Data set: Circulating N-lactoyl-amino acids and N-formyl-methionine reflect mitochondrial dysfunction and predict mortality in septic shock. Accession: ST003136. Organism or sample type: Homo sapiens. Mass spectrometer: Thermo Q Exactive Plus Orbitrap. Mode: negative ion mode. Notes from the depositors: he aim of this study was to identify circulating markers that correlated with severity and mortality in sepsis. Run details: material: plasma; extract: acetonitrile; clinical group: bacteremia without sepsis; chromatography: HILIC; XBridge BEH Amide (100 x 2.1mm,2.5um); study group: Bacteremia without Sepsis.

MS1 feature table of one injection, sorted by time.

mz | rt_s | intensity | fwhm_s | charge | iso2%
216.078 | 113 | 1.3e5 | 17 | - | -
130.066 | 113 | 1.2e5 | 16 | - | -
451.307 | 113 | 9.6e4 | 29 | - | -
199.018 | 113 | 6.0e4 | 11 | - | -
367.037 | 113 | 5.1e4 | 10 | - | -
133.992 | 113 | 4.8e4 | 10 | - | -
162.020 | 113 | 4.5e4 | 17 | - | -
213.045 | 113 | 2.6e4 | 10 | - | -
172.041 | 113 | 2.5e4 | 17 | - | -
157.051 | 113 | 2.4e4 | 16 | - | -
206.997 | 113 | 2.3e4 | 6 | - | -
205.044 | 115 | 3.8e5 | 16 | 1 | 6
391.286 | 115 | 3.6e5 | 30 | - | -
188.072 | 115 | 2.5e5 | 18 | 1 | -
133.051 | 115 | 5.8e4 | 11 | - | -
211.030 | 115 | 5.6e4 | 12 | - | -
156.024 | 115 | 5.4e4 | 12 | - | -
153.019 | 115 | 4.8e4 | 19 | - | -
108.020 | 115 | 4.2e4 | 21 | - | -
197.093 | 115 | 4.0e4 | 23 | - | -
118.927 | 115 | 2.3e4 | 11 | - | -
222.992 | 116 | 1.9e5 | 12 | - | -
171.056 | 116 | 9.2e4 | 32 | - | -
117.929 | 116 | 7.7e4 | 17 | - | -
213.017 | 116 | 7.2e4 | 11 | - | -
83.037 | 116 | 4.5e4 | 9 | - | -
100.986 | 116 | 3.6e4 | 15 | - | -
197.118 | 116 | 3.0e4 | 16 | - | -
611.376 | 116 | 2.5e4 | 10 | - | -
371.105 | 116 | 2.4e4 | 5 | - | -
194.906 | 116 | 2.2e4 | 10 | - | -
87.045 | 117 | 4.5e5 | 21 | - | -
191.035 | 117 | 4.6e4 | 7 | - | -
176.984 | 117 | 3.3e4 | 13 | - | -
98.967 | 117 | 2.9e4 | 12 | - | -
182.032 | 117 | 2.7e4 | 10 | - | -
144.067 | 117 | 2.6e4 | 16 | - | -
116.929 | 118 | 6.9e5 | 16 | - | -
197.043 | 118 | 1.4e5 | 15 | - | -
160.040 | 118 | 9.5e4 | 13 | - | -
221.067 | 118 | 6.8e4 | 12 | - | -
96.970 | 118 | 5.9e4 | 15 | - | -
155.033 | 118 | 5.3e4 | 11 | - | -
183.066 | 118 | 4.9e4 | 19 | - | -
227.129 | 118 | 4.6e4 | 11 | - | -
271.094 | 118 | 4.3e4 | 11 | - | -
196.994 | 118 | 3.9e4 | 16 | - | -
197.022 | 118 | 3.6e4 | 6 | - | -
187.098 | 118 | 3.4e4 | 22 | - | -
167.071 | 118 | 3.3e4 | 23 | - | -
638.404 | 118 | 2.9e4 | 9 | - | -
165.019 | 118 | 2.9e4 | 19 | - | -
171.066 | 118 | 2.8e4 | 17 | - | -
307.070 | 118 | 2.7e4 | 5 | - | -
181.010 | 118 | 2.6e4 | 10 | - | -
166.015 | 118 | 2.5e4 | 18 | - | -
634.373 | 118 | 2.4e4 | 15 | - | -
128.010 | 118 | 2.3e4 | 7 | - | -
172.958 | 119 | 1.6e5 | 16 | - | -
136.991 | 119 | 4.0e4 | 19 | - | -
96.978 | 119 | 2.4e4 | 13 | - | -
179.035 | 121 | 1.2e5 | 22 | - | -
178.815 | 121 | 1.1e5 | 5 | - | -
145.041 | 121 | 5.8e4 | 41 | - | -
186.077 | 121 | 5.3e4 | 19 | - | -
479.266 | 121 | 3.9e4 | 12 | - | -
163.051 | 121 | 2.6e4 | 10 | - | -
173.046 | 122 | 1.6e5 | 10 | - | -
145.087 | 122 | 8.8e4 | 24 | - | -
610.373 | 122 | 7.4e4 | 17 | - | -
147.045 | 122 | 4.2e4 | 19 | - | -
127.076 | 122 | 3.9e4 | 43 | - | -
175.098 | 122 | 3.1e4 | 16 | - | -
204.124 | 122 | 2.8e4 | 9 | - | -
434.292 | 122 | 2.6e4 | 25 | - | -
111.045 | 122 | 2.4e4 | 15 | - | -
95.025 | 123 | 1.7e5 | 127 | - | -
885.550 | 123 | 1.1e5 | 10 | - | -
233.067 | 123 | 1.1e5 | 12 | - | -
163.897 | 123 | 4.2e4 | 17 | - | -
242.970 | 123 | 3.2e4 | 8 | - | -
132.997 | 123 | 3.2e4 | 11 | - | -
351.020 | 123 | 2.8e4 | 5 | - | -
353.018 | 124 | 2.4e4 | 6 | - | -
222.765 | 125 | 2.9e5 | 17 | - | -
167.852 | 125 | 2.5e5 | 18 | - | -
210.104 | 125 | 9.5e4 | 18 | - | -
240.972 | 125 | 3.6e4 | 6 | - | -
887.560 | 125 | 3.2e4 | 7 | - | -
169.850 | 127 | 3.6e5 | 18 | - | -
303.681 | 127 | 2.3e5 | 14 | - | -
243.766 | 127 | 1.1e5 | 12 | - | -
392.289 | 127 | 9.7e4 | 29 | - | -
270.928 | 127 | 7.9e4 | 13 | - | -
268.930 | 127 | 6.7e4 | 12 | - | -
246.770 | 127 | 6.6e4 | 16 | - | -
241.768 | 127 | 5.2e4 | 11 | - | -
254.970 | 127 | 4.6e4 | 7 | - | -
252.972 | 127 | 4.4e4 | 7 | - | -
331.130 | 127 | 3.3e4 | 27 | - | -
